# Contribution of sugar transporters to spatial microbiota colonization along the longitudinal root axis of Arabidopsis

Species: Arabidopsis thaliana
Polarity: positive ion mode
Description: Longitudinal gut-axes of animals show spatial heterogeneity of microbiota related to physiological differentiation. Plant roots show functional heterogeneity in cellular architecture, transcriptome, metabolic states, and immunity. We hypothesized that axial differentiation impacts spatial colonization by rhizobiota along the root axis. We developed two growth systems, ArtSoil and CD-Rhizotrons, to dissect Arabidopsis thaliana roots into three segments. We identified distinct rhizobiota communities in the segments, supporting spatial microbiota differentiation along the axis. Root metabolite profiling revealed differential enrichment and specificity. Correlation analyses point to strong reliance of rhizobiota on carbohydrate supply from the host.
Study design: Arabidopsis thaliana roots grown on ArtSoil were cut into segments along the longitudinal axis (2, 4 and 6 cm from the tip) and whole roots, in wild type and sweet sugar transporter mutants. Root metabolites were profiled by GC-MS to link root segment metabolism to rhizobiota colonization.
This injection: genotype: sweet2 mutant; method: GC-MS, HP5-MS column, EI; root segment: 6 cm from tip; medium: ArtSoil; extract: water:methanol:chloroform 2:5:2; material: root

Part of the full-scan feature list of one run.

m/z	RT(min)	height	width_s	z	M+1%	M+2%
242.1	19.96	4.9e3	2	-	-	-
161.0	19.96	4.4e3	2	1	21	-
181.0	19.96	4.2e3	2	-	-	-
463.2	19.96	4.2e3	2	-	-	-
202.0	19.96	4.1e3	2	-	-	-
151.0	19.96	4.0e3	2	-	-	-
187.0	19.96	3.8e3	2	-	-	-
464.2	19.96	3.7e3	2	-	-	-
279.0	19.96	3.5e3	2	-	-	-
228.1	19.96	3.1e3	2	-	-	-
275.1	19.96	3.1e3	2	1	20	-
374.1	19.96	3.1e3	2	-	-	-
373.1	19.96	3.0e3	2	-	-	-
185.0	19.96	2.9e3	2	-	-	-
111.0	19.96	2.7e3	2	-	-	-
467.2	19.96	2.7e3	2	1	36	25
239.0	19.96	2.6e3	2	-	-	-
505.1	19.96	2.4e3	2	1	46	-
269.0	19.96	2.4e3	2	-	-	-
66.9	19.96	2.2e3	3	-	-	-
377.1	19.96	2.0e3	2	-	-	-
88.0	19.96	2.0e3	2	-	-	-
465.2	19.96	2.0e3	2	-	-	-
235.0	19.96	1.7e3	2	1	26	-
164.0	19.96	1.7e3	2	-	-	-
182.0	19.96	1.7e3	2	-	-	-
466.2	19.96	1.5e3	2	-	-	-
310.3	19.96	1.4e3	2	-	-	-
375.0	19.96	1.4e3	2	-	-	-
378.1	19.96	1.4e3	2	-	-	-
421.2	19.96	1.3e3	2	1	42	-
285.0	19.96	1.3e3	2	-	-	-
449.2	19.96	1.3e3	2	-	-	-
341.0	19.96	1.1e4	2	1	32	-
431.1	19.96	1.0e4	2	1	32	30
177.0	19.96	8.0e3	2	-	-	-
175.0	19.96	6.7e3	2	1	22	-
267.0	19.96	6.5e3	2	1	28	-
436.2	19.96	5.8e3	2	-	-	-
153.0	19.96	4.8e3	2	-	-	-
343.0	19.96	3.4e3	2	-	-	-
85.0	19.96	3.3e3	4	-	-	-
263.1	19.96	3.1e3	3	-	-	-
324.9	19.96	2.9e3	2	-	-	-
370.1	19.96	2.3e3	2	-	-	-
154.1	19.96	2.3e3	2	-	-	-
114.0	19.96	2.0e3	2	-	-	-
339.0	19.96	2.0e3	2	-	-	-
475.0	19.96	1.9e3	2	1	42	-
489.0	19.96	1.8e3	2	1	41	-
327.9	19.96	1.7e3	2	-	-	-
140.0	19.96	1.7e3	2	-	-	-
402.9	19.96	1.7e3	2	1	35	-
290.1	19.96	1.7e3	2	-	-	-
195.0	19.96	1.7e3	4	-	-	-
405.1	19.96	1.7e3	2	-	-	-
125.0	19.96	1.6e3	2	-	-	-
417.0	19.96	1.6e3	2	1	41	-
379.1	19.96	1.4e3	2	-	-	-
310.0	19.96	1.3e3	2	-	-	-
280.0	19.96	1.3e3	2	-	-	-
503.1	19.97	8.1e3	2	1	46	-
327.0	19.97	4.7e3	2	-	-	-
401.0	19.97	4.3e3	2	1	38	-
415.0	19.97	4.2e3	2	1	43	-
335.1	19.97	2.9e3	2	1	32	26
399.0	19.97	1.9e3	2	-	-	-
371.1	19.97	1.9e3	1	1	28	-
165.0	19.97	1.4e3	8	-	-	-
461.0	19.97	1.5e3	2	1	42	-
197.0	19.98	9.0e3	2	1	21	-
284.1	20.01	3.6e3	2	-	-	-
313.2	20.01	4.9e3	2	-	-	-
213.1	20.01	3.3e3	2	1	26	-
111.1	20.01	2.9e3	2	-	-	-
97.0	20.01	2.8e3	6	-	-	-
95.0	20.01	2.3e3	2	-	-	-
98.0	20.01	2.3e3	2	-	-	-
70.0	20.01	2.1e3	3	-	-	-
84.0	20.01	1.9e3	2	-	-	-
139.1	20.01	1.8e3	2	-	-	-
201.1	20.02	5.8e3	2	-	-	-
329.2	20.02	4.4e3	1	1	28	-
83.0	20.02	3.0e3	2	-	-	-
314.2	20.02	1.8e3	1	-	-	-
367.3	20.02	1.6e3	1	-	-	-
112.1	20.02	1.5e3	2	-	-	-
85.1	20.10	4.2e3	2	-	-	-
213.1	20.10	3.9e3	2	1	24	-
159.0	20.10	3.9e3	2	-	-	-
98.0	20.10	3.7e3	2	-	-	-
231.1	20.10	3.1e3	2	-	-	-
81.0	20.10	2.5e3	3	-	-	-
82.0	20.10	2.4e3	2	-	-	-
139.1	20.10	2.3e3	2	-	-	-
228.1	20.10	1.7e3	2	-	-	-
123.0	20.10	1.5e3	3	-	-	-
201.1	20.10	9.8e3	2	1	19	-
313.2	20.10	7.3e3	2	1	28	16
329.2	20.10	6.1e3	2	1	33	-
